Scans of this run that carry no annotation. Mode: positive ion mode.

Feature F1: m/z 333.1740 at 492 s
104.9921:65  122.0303:58  164.9851:77  166.0433:77  192.0945:61
211.0989:87  223.1453:84  228.8676:81  232.8336:100  246.1986:77
262.0968:84  275.1219:94  293.1416:58  293.2140:58

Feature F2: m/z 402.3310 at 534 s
112.0378:4  171.0239:3  182.9883:3  187.0336:3  240.0910:12
242.1604:6  253.9652:4  261.1328:4  283.2666:100  284.2754:17
321.1342:3  325.1921:3  343.2095:3

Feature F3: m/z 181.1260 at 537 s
57.9398:7  69.0749:9  79.0557:12  93.0773:9  95.0816:5
96.9602:7  98.9515:15  98.9615:100  98.9675:37  99.9433:14
99.9593:5  111.0775:5  114.0883:9  115.0574:6  123.0805:7
127.0530:6  132.0286:8  178.0868:10

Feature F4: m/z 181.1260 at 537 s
57.9361:11  79.0493:8  84.0185:7  96.0795:8  97.0727:13
98.0113:13  98.9595:100  98.9987:9  104.0666:5  108.0870:6
110.9776:5  117.9952:5  163.0740:6  174.1331:9

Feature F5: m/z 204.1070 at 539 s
77.0378:2  80.9479:4  107.0472:2  117.0671:3  122.9641:3
132.0851:3  146.0716:3  146.0912:3  147.0751:4  147.1017:5
174.0960:30  176.1436:2  180.1536:3  188.1074:100  189.1128:55
189.1224:18  189.1456:2  190.1072:2  190.1158:3  194.7651:2

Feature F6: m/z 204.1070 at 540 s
81.9377:4  93.0701:3  106.0362:5  106.0413:4  120.0835:5
121.0626:6  124.0868:4  130.0624:3  133.0650:5  134.0976:7
147.0715:4  147.1024:3  161.1304:4  174.0943:8  175.1010:4
176.0739:3  188.1058:100  189.1158:78  189.1239:21  190.1072:3
190.1172:11

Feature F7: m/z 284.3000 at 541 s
84.9905:20  121.1050:24  122.0318:18  131.0506:21  138.0684:29
148.0038:16  150.0611:14  184.1349:13  189.1287:17  205.1000:15
243.1374:100

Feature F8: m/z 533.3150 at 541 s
98.9850:100  155.0464:43  155.0561:7  156.0504:4  211.1084:36
211.1195:15  267.0902:2  267.1669:11  267.1779:6  475.3518:2

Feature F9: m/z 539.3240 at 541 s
104.9910:5  161.0522:2  161.0609:3  217.1190:20  273.1786:100
274.1840:12

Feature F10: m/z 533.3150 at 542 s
98.9849:100  155.0472:55  211.1119:39  212.1153:3  267.1756:23

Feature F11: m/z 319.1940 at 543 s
100.0671:25  127.0548:27  131.0806:38  142.9972:72  154.0857:38
179.0067:52  187.1292:28  189.0583:27  192.1400:30  197.1208:27
201.0454:100  215.8694:37  249.8741:35  249.8833:27  250.0978:25
260.1713:61  279.0878:44  279.2335:38

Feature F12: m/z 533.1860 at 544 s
136.9320:93  155.0396:71  192.0152:71  211.1046:82  246.8941:68
296.1915:68  389.1628:64  414.9447:64  415.9268:100  416.9739:68
448.3335:68

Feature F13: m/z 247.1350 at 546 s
81.0664:6  103.0591:7  107.0599:6  107.0677:6  107.0857:6
121.0889:6  124.0846:100  124.0946:32  125.0872:6  125.0943:8
127.0764:6  129.0723:7  131.0864:10  135.0948:12  136.9274:6
144.0423:6  148.0486:6  148.0668:6  148.0930:22  148.1256:7
164.9625:9  190.9926:6  191.0482:13  230.1589:18

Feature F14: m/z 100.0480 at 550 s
58.0221:34  58.0281:100  67.0413:31  68.0480:43  69.0321:92
72.0792:34  98.0545:32  98.0592:31  98.0696:37

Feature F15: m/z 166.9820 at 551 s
67.9358:6  84.9617:100  85.9457:5  94.0709:12  109.0689:7
124.0584:13

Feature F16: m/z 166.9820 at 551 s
77.0317:7  79.0546:5  81.0351:6  81.0674:6  84.9594:57
84.9648:100  91.0579:11  108.0455:6  127.0558:12

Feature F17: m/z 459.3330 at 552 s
107.0832:58  207.1016:45  237.1484:58  253.1112:70  257.1093:45
275.1295:50  306.0242:45  308.6671:70  329.0487:48  343.1464:58
360.0988:45  366.9120:45  385.1504:60  396.1953:100  415.2179:90

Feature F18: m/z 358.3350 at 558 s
88.0723:59  95.0078:30  106.0786:32  106.0956:63  107.0819:40
118.0796:92  122.0011:40  193.9968:49  247.1437:41  258.8653:33
262.1519:51  340.3634:100  341.3525:48

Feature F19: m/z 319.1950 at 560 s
121.0416:39  126.9607:37  137.1160:53  139.0372:33  158.9676:40
201.0381:42  215.8705:35  237.1421:35  278.2427:37  279.0963:100
279.2358:75  305.1407:39  305.1562:33

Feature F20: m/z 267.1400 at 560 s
80.9692:5  80.9830:9  83.0831:5  98.9851:100  99.9879:5
109.1006:9  109.1082:6  121.0989:6  123.0389:5  142.9971:7
155.0048:11  166.1313:7  181.0892:6  184.9887:5  207.0986:5
239.0182:11

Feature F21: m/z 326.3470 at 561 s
70.0394:47  98.9674:26  145.0896:54  168.0376:23  186.2168:67
221.1364:26  226.2142:23  239.0936:42  239.1355:23  264.1490:23
285.0976:49  286.1090:100  306.0464:49

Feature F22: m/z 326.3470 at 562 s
95.0823:17  108.0641:27  123.0465:18  125.0136:17  128.0716:18
135.0728:49  151.0728:19  175.1075:52  177.0228:32  186.2161:49
186.2235:100  187.2227:23  196.0603:17  197.0744:21  197.8885:22
241.2045:30  243.8410:17  285.0948:19  285.1528:21  285.2589:18
286.1038:17

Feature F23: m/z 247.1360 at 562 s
81.0689:5  109.0000:5  119.0823:6  124.0558:12  124.0862:100
124.0917:32  124.9960:7  148.0801:6  148.0891:16  167.1186:6
175.1249:5  199.0898:6  202.1090:5  207.0437:9

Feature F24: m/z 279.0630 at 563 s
173.0535:2  201.0468:100  202.0507:10

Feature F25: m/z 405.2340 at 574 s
83.0167:32  200.1010:30  214.1209:27  231.0955:41  252.0805:30
279.0857:27  293.1364:29  347.1403:32  364.2223:30  365.1333:30
365.2003:100

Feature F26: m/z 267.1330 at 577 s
80.9653:6  80.9720:5  84.9592:6  91.0535:6  98.9833:100
98.9886:49  113.9423:5  131.0857:11  162.0096:7  163.1078:7
170.1182:5  209.0084:5

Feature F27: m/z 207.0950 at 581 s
68.0502:2  79.0542:2  83.0645:4  84.9603:100  84.9682:19
97.9573:2  98.9668:11  124.0885:7  124.9689:2  125.9904:2
148.0869:3

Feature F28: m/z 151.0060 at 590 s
66.0192:4  68.9342:5  69.9931:100  80.0504:4  97.9498:14
97.9579:19  98.9638:21  106.0736:7  107.0753:7  107.0853:5
122.9709:4  124.9632:45  124.9695:14

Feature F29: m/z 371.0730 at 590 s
73.0470:4  121.0634:4  136.0531:5  137.1411:10  153.0559:4
157.1014:5  173.1358:4  175.0311:4  181.0493:4  183.1055:10
184.8775:5  206.8054:4  242.9271:5  250.9680:4  251.9699:4
266.9987:100  268.0016:8  268.0175:6  268.2579:5  281.0371:4
281.0569:12  282.0481:6  356.0791:10

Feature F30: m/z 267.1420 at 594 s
67.0527:6  80.9724:9  80.9799:6  84.0928:8  93.0728:6
95.0840:13  97.1018:7  97.9837:6  98.9842:100  98.9921:37
128.9684:16  138.0002:8  138.0659:8  140.8970:6  163.0005:6
163.0754:6  165.9820:9  192.0871:7  194.0088:6  237.1003:6
239.0901:6  264.1154:7

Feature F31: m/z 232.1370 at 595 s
77.0366:6  79.0537:5  106.0833:11  132.0827:6  133.0132:5
133.0922:5  147.0632:34  147.1211:7  150.0703:4  160.0797:14
161.0821:100  161.0936:18  162.0806:5  176.1116:5  178.0644:6
202.0799:4  205.0897:5

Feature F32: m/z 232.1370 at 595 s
79.0503:5  83.0877:8  118.0615:7  121.1005:6  126.9649:8
132.0823:18  133.0878:7  134.0900:6  146.0625:9  160.0731:23
161.0843:100  174.1350:10  189.1612:13  216.1707:7

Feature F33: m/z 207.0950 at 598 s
82.9820:2  83.9420:4  84.9566:34  84.9610:100  84.9687:16
98.9629:10  118.0432:2  124.0834:5  124.0895:7  124.9695:3
125.0861:2  148.0860:7  148.0956:2  149.0264:3  149.0652:3
163.0223:2  165.1240:2

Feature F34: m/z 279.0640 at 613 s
173.0533:3  201.0468:100  202.0548:11

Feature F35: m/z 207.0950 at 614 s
59.9361:2  77.0426:3  83.0597:5  83.0682:3  84.0572:2
84.9596:100  84.9660:30  86.8983:2  98.9621:2  98.9684:5
107.0599:3  117.0846:4  121.0319:6  124.0851:17  124.0952:10
124.9581:2  124.9676:5  124.9731:2  125.0954:2  125.9894:2
148.0867:13  148.0983:7  149.0724:3  149.0928:5  179.0709:5

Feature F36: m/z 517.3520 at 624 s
50.0213:34  179.1409:53  186.0860:45  263.1688:68  289.1866:55
345.2540:100  354.8775:42  400.4752:36  409.1721:34  429.2793:42
431.8193:81  468.2758:47  476.9737:45

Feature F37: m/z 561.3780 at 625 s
128.9411:62  284.0981:46  295.8853:49  301.0674:51  357.1653:72
359.1315:46  367.0752:100  378.8744:56  400.7667:56  460.0181:51

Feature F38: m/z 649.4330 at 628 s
121.0641:95  164.9236:50  469.1667:47  603.3068:100  609.0969:61

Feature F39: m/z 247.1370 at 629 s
77.0404:10  79.0510:5  79.0581:9  79.0611:23  88.0359:5
93.0703:6  107.0515:10  107.0597:14  116.9435:5  124.0858:100
125.0854:5  125.0955:15  136.0204:8  147.0772:7  148.0927:43
149.0853:6  161.9371:6  162.0520:5  165.1105:11  189.1206:12
191.1865:7

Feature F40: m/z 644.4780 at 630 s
89.0568:13  89.0636:23  117.0903:13  133.0829:100  133.0952:34
177.0965:22  177.1119:59  252.0150:12  265.1696:29  270.9348:18
309.1890:15  310.1934:16  327.2143:13  345.1410:24  371.2253:17
374.2121:13  412.9124:14  415.2577:18  417.7059:13  459.2696:41
459.2989:13  460.2758:13  461.2968:13  504.9936:13  513.1868:31
550.9775:13  580.6868:16  595.3521:20

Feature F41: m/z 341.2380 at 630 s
81.0724:64  82.0037:26  109.0713:74  130.0753:33  156.8872:80
172.9962:26  218.9084:27  251.1648:26  253.1796:29  259.1233:29
301.0703:100  301.0837:75  301.1186:40  301.2342:27

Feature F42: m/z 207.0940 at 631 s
66.0378:4  83.0617:16  84.9590:100  84.9663:28  93.0676:3
95.0570:6  97.9521:4  98.9577:9  98.9642:13  104.9608:4
107.0498:4  107.0564:3  108.0704:3  119.0891:4  122.0952:4
124.0872:15  124.0970:6  124.9636:9  124.9707:14  125.9864:4
131.0537:3  148.0863:28  149.0661:3  149.0985:14  165.1128:3
166.1019:3  205.1142:3

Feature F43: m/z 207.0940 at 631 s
77.0405:2  83.0592:2  84.9605:100  95.0528:3  95.0807:3
98.9573:5  98.9616:16  98.9682:10  109.0617:3  124.0936:12
124.9639:9  124.9741:3  125.9653:2  137.0980:2  140.0466:2
148.0787:3  148.0883:16  148.0960:3  165.1098:3  204.2396:3

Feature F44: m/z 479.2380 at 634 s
139.9108:4  156.0543:39  156.0892:4  157.0611:27  183.0830:10
201.2477:4  206.0394:24  215.0198:3  258.0793:4  265.9390:5
267.1161:3  288.9390:4  301.1478:3  317.0781:6  317.1538:19
318.1405:4  318.1670:100  319.1548:10  319.1729:15  319.1824:9
320.1848:5  339.7971:4  357.8558:3  366.1158:3  366.1393:5
367.1369:58  368.1418:8  369.1455:3

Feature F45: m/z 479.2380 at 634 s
156.0551:24  157.0596:9  157.0706:6  184.0731:2  184.0941:5
186.1242:3  205.0172:3  205.0278:10  206.0375:13  207.0291:2
207.0390:3  255.0179:3  260.8627:2  288.2020:3  301.1591:4
303.2207:2  317.1531:17  317.1705:5  318.0000:2  318.1657:100
319.1595:7  319.1701:7  357.1334:3  367.1296:14  367.1454:31
368.1433:4  376.0872:3  390.2375:4

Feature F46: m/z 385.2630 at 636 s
102.0113:24  109.0127:23  177.1580:20  178.0978:18  223.1130:18
239.1272:18  250.2917:25  283.1401:18  287.0446:24  317.9893:29
327.2228:31  344.1832:23  345.1941:22  345.2457:100  368.3022:21

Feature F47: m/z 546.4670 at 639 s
91.0576:48  135.1129:35  152.9922:33  171.9716:30  217.1930:33
244.1047:42  252.8564:40  265.0322:33  266.9026:50  300.7798:32
303.2252:33  337.2970:33  366.1461:48  458.1691:32  460.2194:30
487.1268:32  492.4532:37  501.1573:32  510.4662:43  511.4727:35
526.9955:30  528.4745:100

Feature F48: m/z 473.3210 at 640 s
113.0478:75  146.9846:100  188.9750:50  244.8326:50  247.0486:64
257.1468:81  266.2460:53  289.2487:56  293.1794:67  305.1583:56
316.1188:78  342.2048:75  382.9802:58  385.2574:92  391.0408:67
392.7865:58  428.0163:50  456.0132:86  460.7552:81  465.2568:56
468.2602:50

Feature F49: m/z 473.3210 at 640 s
135.0741:28  165.0392:31  175.0511:29  179.9740:28  281.1628:100
305.1619:35  306.1538:29  315.1616:37  345.8821:28  464.9131:26

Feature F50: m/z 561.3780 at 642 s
107.9617:12  267.0514:12  281.0303:14  287.2127:10  305.2331:10
337.2357:11  345.0923:16  453.3003:13  480.9704:14  503.3452:10
561.3841:100

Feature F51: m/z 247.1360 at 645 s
66.0381:3  83.0593:3  83.0634:5  107.0661:5  111.0142:5
121.0526:4  121.1056:3  124.0816:25  124.0887:100  135.1241:4
136.1213:3  145.1035:4  148.0876:17

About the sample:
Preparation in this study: Root exudates analyzed by UPLC coupled to Xevo G2-XS Q-TOF mass spectrometer in fast DDA mode.
Run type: pooled QC
Project: CoverCrop RootExudates LCMS/MS DDA
Accession: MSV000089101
